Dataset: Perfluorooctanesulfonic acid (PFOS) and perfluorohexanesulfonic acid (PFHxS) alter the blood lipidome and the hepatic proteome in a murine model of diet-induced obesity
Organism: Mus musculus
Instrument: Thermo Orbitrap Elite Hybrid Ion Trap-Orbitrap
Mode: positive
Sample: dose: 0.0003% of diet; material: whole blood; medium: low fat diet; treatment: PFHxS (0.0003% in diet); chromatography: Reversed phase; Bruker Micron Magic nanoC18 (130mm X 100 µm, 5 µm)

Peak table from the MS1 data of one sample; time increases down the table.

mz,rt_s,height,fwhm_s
449.121,2510,6.5e2,54
365.114,2510,6.4e2,29
653.143,2510,6.1e2,15
468.144,2512,1.9e3,16
353.267,2512,9.2e2,12
529.138,2512,8.9e2,36
487.109,2512,7.7e2,28
384.952,2512,7.3e2,29
495.265,2512,6.8e2,77
1169.275,2512,6.5e2,56
536.966,2513,2.6e3,181
1025.237,2513,1.6e3,137
383.331,2513,1.4e3,61
355.583,2513,1.2e3,38
354.559,2513,1.1e3,32
354.571,2513,1.1e3,63
667.176,2513,1.0e3,41
579.534,2513,8.4e2,23
1045.263,2513,8.2e2,85
473.024,2513,7.4e2,33
390.277,2513,7.2e2,39
366.373,2513,6.7e2,29
969.247,2513,6.5e2,13
563.037,2513,6.4e2,56
356.480,2513,6.3e2,22
476.039,2513,6.1e2,34
1022.239,2516,5.0e3,184
742.195,2516,3.6e3,32
399.309,2516,3.5e3,16
394.405,2516,2.2e3,88
411.172,2516,2.0e3,16
788.615,2516,1.8e3,38
354.777,2516,1.6e3,63
354.684,2516,1.5e3,18
1062.498,2516,9.8e2,24
410.382,2516,7.2e2,30
857.474,2516,6.6e2,16
369.351,2520,3.1e3,36
487.360,2520,1.6e3,37
354.718,2520,1.5e3,20
